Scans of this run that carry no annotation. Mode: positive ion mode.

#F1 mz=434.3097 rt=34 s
# m/e	intensity
59.064	1400
107.086	388
119.085	2707
120.089	1474
121.092	475
130.058	206
135.079	1272
136.083	773
137.088	308
279.118	226
281.136	207
282.141	449
283.144	831
374.253	218
389.185	430
399.210	204
416.217	208
417.218	9750
434.312	9999

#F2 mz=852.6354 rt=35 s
# m/e	intensity
102.129	419
437.192	1172
438.196	1733
475.368	391
476.365	525
477.379	9999
852.631	2176

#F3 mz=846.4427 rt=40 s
# m/e	intensity
119.086	791
135.080	311
281.139	418
415.210	9999
432.238	5395
846.439	3630

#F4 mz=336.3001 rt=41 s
# m/e	intensity
86.096	1218
102.128	1809
235.181	9999
336.305	301

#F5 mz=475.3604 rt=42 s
# m/e	intensity
88.112	199
100.112	518
241.188	1498
302.189	259
376.260	6425
416.210	240
475.364	9999

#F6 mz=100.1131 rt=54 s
# m/e	intensity
53.040	252
55.057	9999
58.069	595
83.087	8417
100.113	9389

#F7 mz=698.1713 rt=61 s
# m/e	intensity
521.138	1070
594.169	1604
638.153	9999
656.182	222
698.180	3938

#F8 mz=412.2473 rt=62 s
# m/e	intensity
59.053	497
83.086	1507
88.117	405
100.114	9999
359.318	273
395.305	429

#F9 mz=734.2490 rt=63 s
# m/e	intensity
557.172	278
594.182	256
616.175	9999
632.191	384
638.154	1431
654.128	309
674.126	521
674.220	2529
734.245	651

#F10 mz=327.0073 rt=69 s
# m/e	intensity
80.976	237
98.985	9999
153.063	651
153.070	814
174.989	3593
208.905	571
215.026	1351
233.042	402
251.002	4914
266.994	861
310.172	927
327.004	9535

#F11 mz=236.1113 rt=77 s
# m/e	intensity
86.100	2207
98.974	676
99.043	226
152.043	419
159.067	9999
180.103	304
219.131	335
236.110	8280

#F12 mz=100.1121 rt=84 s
# m/e	intensity
53.041	735
55.058	9999
58.067	661
59.061	263
83.088	8671
100.114	7719

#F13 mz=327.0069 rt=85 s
# m/e	intensity
77.039	210
80.976	406
98.985	9912
152.064	982
153.065	492
168.052	206
174.991	6162
175.012	562
207.001	229
215.024	1713
215.048	234
228.095	361
233.027	243
250.997	4710
251.025	294
267.162	9999
268.150	261
310.237	281

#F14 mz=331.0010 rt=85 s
# m/e	intensity
80.977	714
91.054	2712
92.056	603
98.985	9999
107.965	618
112.979	211
149.021	1211
150.027	3159
174.991	5029
176.987	3518
253.001	5205
254.989	528
314.139	352
314.146	2578
330.999	6015

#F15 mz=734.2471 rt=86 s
# m/e	intensity
616.176	9999
638.154	1656
674.138	229
674.219	2143
734.248	902

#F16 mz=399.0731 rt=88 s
# m/e	intensity
180.976	459
199.069	482
214.961	876
256.959	2597
256.989	410
296.289	734
299.165	738
299.193	492
338.967	9999
339.002	314

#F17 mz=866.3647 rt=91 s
# m/e	intensity
521.123	524
594.166	1316
638.156	8979
656.146	231
866.369	9999

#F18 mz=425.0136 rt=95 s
# m/e	intensity
85.030	2209
172.942	1050
172.983	3850
180.978	1074
215.029	2733
216.968	3528
217.960	1571
244.913	9999
258.997	1714
260.999	1290
298.938	4603
302.974	1853
304.970	1858
320.923	3815
321.946	1433
364.860	1017
364.885	2034
364.960	1017
364.986	5082
380.917	1558
407.303	1074
407.339	1611

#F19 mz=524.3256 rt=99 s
# m/e	intensity
98.975	186
182.997	793
184.072	820
186.078	93
321.208	2634
339.226	81
363.221	230
405.229	275
421.265	218
439.163	143
465.250	3337
522.649	110
524.325	9999

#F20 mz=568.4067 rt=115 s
# m/e	intensity
104.107	218
184.073	1053
492.344	643
510.354	9999
568.408	1211

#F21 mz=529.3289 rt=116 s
# m/e	intensity
86.100	115
104.106	982
104.120	229
136.928	178
162.946	118
192.958	185
316.957	169
327.296	464
346.003	318
433.196	198
445.202	754
489.224	399
490.789	126
492.276	641
492.313	127
492.344	1986
492.374	127
499.786	467
499.807	340
500.288	298
527.657	175
529.329	9999

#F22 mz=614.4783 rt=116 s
# m/e	intensity
89.061	185
104.108	712
133.084	436
262.084	381
265.160	287
288.048	266
415.252	1399
451.211	1208
451.235	417
473.258	1841
473.279	1219
496.131	262
532.333	9008
533.336	362
554.301	416
554.318	1537
555.139	185
555.171	1743
555.206	185
597.446	719
597.466	719
614.479	9999

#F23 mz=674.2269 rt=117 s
# m/e	intensity
555.156	255
557.157	517
612.219	262
614.177	9184
614.329	474
616.175	9999
674.228	2365

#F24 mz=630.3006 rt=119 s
# m/e	intensity
203.009	518
262.081	893
455.187	362
473.266	1187
511.193	219
514.265	440
527.204	3786
532.332	1693
540.314	226
548.307	412
557.158	401
568.150	347
570.141	304
570.175	1230
570.277	492
570.312	232
571.166	275
571.238	348
589.312	235
613.391	240
628.292	547
630.303	9999

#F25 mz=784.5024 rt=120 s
# m/e	intensity
104.107	428
184.074	156
492.367	106
529.319	574
529.816	177
529.833	258
532.330	170
532.347	148
548.305	165
608.190	126
616.187	365
618.144	127
621.106	136
621.146	510
672.192	100
722.216	215
722.291	138
724.211	172
724.247	1248
724.312	207
781.977	107
784.503	9999

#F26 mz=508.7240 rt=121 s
# m/e	intensity
88.114	9999
100.111	8820
104.106	1499
104.124	3000

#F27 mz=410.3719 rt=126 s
# m/e	intensity
59.063	3125
88.112	89
109.104	66
149.027	521
150.026	271
195.098	88
225.058	142
239.133	98
276.239	105
294.213	108
375.250	536
393.322	376
410.374	9999

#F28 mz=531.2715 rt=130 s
# m/e	intensity
91.057	380
111.046	175
115.046	114
119.086	4423
133.064	390
133.085	122
135.077	123
235.137	142
235.146	366
237.160	204
263.126	290
263.139	129
307.116	209
307.134	233
350.882	199
397.193	1111
411.186	457
411.206	323
453.227	226
471.114	230
471.142	576
531.273	9999

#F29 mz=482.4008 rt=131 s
# m/e	intensity
89.061	799
133.084	745
169.048	413
177.118	423
209.034	459
223.061	1044
225.058	604
281.060	674
283.177	3581
297.091	547
299.082	1538
341.307	704
357.072	1221
361.216	966
362.224	1774
378.233	700
410.184	514
422.267	522
465.118	685
465.375	6122
465.428	822
482.401	9999

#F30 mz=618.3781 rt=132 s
# m/e	intensity
88.114	2449
477.359	708
499.152	507
500.159	1425
557.139	535
558.159	996
558.182	893
558.442	868
558.471	766
559.175	9999
618.375	9901

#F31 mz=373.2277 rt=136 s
# m/e	intensity
59.067	220
95.083	419
98.978	1329
147.119	347
158.974	361
246.225	674
253.074	683
263.233	1393
271.943	1180
295.192	9999
302.324	249
315.172	254
355.191	270
355.243	1349
356.294	450
373.230	2304

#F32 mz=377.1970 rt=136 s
# m/e	intensity
98.976	218
256.964	8359
258.971	171
295.193	1277
317.019	756
377.198	9999

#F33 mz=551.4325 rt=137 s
# m/e	intensity
295.194	9999
295.225	370
313.206	381
431.107	335
431.137	201
431.224	268
551.435	8544

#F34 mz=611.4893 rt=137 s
# m/e	intensity
295.197	9999
333.239	216
355.210	312
355.226	505
524.363	253
551.434	9599

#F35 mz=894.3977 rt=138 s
# m/e	intensity
521.138	538
594.169	1055
638.158	8119
656.170	311
894.396	9999

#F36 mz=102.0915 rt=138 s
# m/e	intensity
60.047	9999
60.083	1207
102.093	6440

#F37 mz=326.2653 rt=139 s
# m/e	intensity
59.059	2023
84.082	869
88.109	791
88.114	4448
100.112	316
119.087	690
193.122	878
264.261	1027
291.198	1617
291.215	539
308.255	3606
308.266	925
309.177	5000
309.194	1666
309.227	9999
309.253	3332
309.280	2223
326.261	5327

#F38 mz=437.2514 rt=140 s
# m/e	intensity
180.975	353
256.961	2385
295.202	301
335.197	320
377.196	9999
377.232	1671
378.234	340
395.214	435

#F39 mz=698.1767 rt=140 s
# m/e	intensity
521.140	1280
594.162	1770
638.154	9999
656.167	737
698.177	4138

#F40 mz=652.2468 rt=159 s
# m/e	intensity
425.175	6134
589.847	2408
592.177	2412
593.124	4831
616.171	9843
635.259	7499
635.299	9999
635.339	9999

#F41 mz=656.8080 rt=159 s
# m/e	intensity
337.016	218
338.029	207
469.115	253
525.176	771
526.180	201
527.189	567
528.196	282
581.243	3637
582.245	629
583.249	2729
584.250	938
637.303	9999
638.305	1218
639.310	6855
640.313	3879
648.309	373
654.327	1572
656.811	2663

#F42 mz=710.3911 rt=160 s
# m/e	intensity
74.098	726
393.084	145
525.183	590
581.240	2433
637.312	6220
650.133	3205
710.392	9999

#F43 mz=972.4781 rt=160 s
# m/e	intensity
525.175	269
581.239	1691
637.304	9999
638.308	1090
654.331	2707
655.339	338
972.477	1658

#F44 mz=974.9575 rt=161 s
# m/e	intensity
525.175	316
581.244	1841
582.245	223
637.303	9999
638.310	1705
639.310	506
640.294	204
641.319	239
654.331	1717
655.349	258
659.282	9018
660.292	716
966.442	340
966.950	262
974.956	4636

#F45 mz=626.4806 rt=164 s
# m/e	intensity
283.264	7431
415.345	252
522.170	494
609.429	724
609.459	2381
626.490	9999

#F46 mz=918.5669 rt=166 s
# m/e	intensity
282.281	326
525.184	889
581.232	468
581.244	2262
581.262	1170
637.295	7553
637.324	2898
856.458	1136
858.320	853
918.580	9999

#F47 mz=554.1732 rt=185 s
# m/e	intensity
73.048	204
207.031	1036
223.063	2571
266.999	2064
281.051	2486
297.080	509
341.019	440
355.068	6952
371.101	9999
445.121	337
519.140	467
537.149	839
554.177	2549

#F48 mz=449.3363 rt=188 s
# m/e	intensity
59.062	3889
104.991	1009
178.952	300
241.058	348
284.958	1210
315.219	318
315.250	517
366.185	343
366.220	343
367.279	9999
375.243	521
375.263	347
389.040	795
389.259	3579
405.027	721
407.257	633
431.267	279
431.353	465
431.434	279
432.229	279
432.344	373
449.340	8354

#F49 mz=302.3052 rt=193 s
# m/e	intensity
81.072	314
159.036	439
223.142	1561
257.236	1117
257.266	2235
267.192	854
285.206	9999
285.293	1765
302.303	8608

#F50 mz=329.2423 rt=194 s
# m/e	intensity
80.975	281
98.985	2340
174.992	1100
175.009	161
176.986	325
177.002	245
250.999	697
252.993	1122
270.132	312
312.298	288
329.242	9999

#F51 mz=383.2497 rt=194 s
# m/e	intensity
323.224	9999
383.252	1864

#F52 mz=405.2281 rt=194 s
# m/e	intensity
323.218	1219
327.292	1544
345.208	693
345.307	297
405.232	9999

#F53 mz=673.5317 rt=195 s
# m/e	intensity
329.241	9999
367.277	1273
367.296	591
389.256	478
389.284	273
613.506	2267
631.511	522
673.533	5185

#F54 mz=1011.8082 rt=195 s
# m/e	intensity
309.210	482
653.501	240
667.516	8822
727.544	1339
951.687	480
1011.805	9999

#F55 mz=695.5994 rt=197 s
# m/e	intensity
329.237	1224
333.295	616
351.307	9999
413.267	1586
580.536	9348
580.580	610
636.184	1489
675.539	219
695.598	5060

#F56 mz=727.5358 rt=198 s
# m/e	intensity
309.211	1701
323.220	1789
323.246	679
383.254	712
413.260	293
443.264	1359
607.502	3569
649.505	280
654.388	281
667.233	213
667.516	9999
710.439	220
727.535	1295

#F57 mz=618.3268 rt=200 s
# m/e	intensity
454.174	90
498.145	109
500.170	158
545.154	83
558.166	222
559.172	1380
616.205	165
616.253	95
618.330	9999

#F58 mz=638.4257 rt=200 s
# m/e	intensity
59.062	1600
59.087	141
165.025	287
353.180	216
354.186	378
472.814	200
522.835	210
526.208	53
578.198	221
582.243	111
582.274	1286
638.429	9999

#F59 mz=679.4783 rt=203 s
# m/e	intensity
100.113	1187
184.072	494
560.163	412
617.169	177
617.183	432
618.176	1278
619.183	6259
679.476	9999

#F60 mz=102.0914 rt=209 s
# m/e	intensity
60.048	9999
60.084	1694
102.093	6108

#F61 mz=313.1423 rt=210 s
# m/e	intensity
65.042	213
91.055	6528
91.076	337
149.022	9999
205.086	2147
212.098	231
239.076	491
296.199	455
313.144	3479

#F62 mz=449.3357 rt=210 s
# m/e	intensity
59.063	5497
389.255	176
449.337	9999

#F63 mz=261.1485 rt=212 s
# m/e	intensity
98.977	9999
99.980	2622
138.977	418
139.999	3381
140.960	561
140.990	702
141.006	2457
141.039	843
158.991	1293
159.028	1243
159.996	449
160.034	1545
160.072	598
190.160	652
200.024	669
200.051	502
200.949	671
201.012	503
201.063	2124
201.093	1677
220.064	1404
244.124	739

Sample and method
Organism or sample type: Homo sapiens
Study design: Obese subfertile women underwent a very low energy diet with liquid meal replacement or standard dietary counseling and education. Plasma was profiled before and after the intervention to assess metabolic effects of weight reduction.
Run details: material: plasma
Dataset: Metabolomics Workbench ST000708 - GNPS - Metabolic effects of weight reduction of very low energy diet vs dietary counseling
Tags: Metabolomics Workbench, ST000708, MS analysis
Accession: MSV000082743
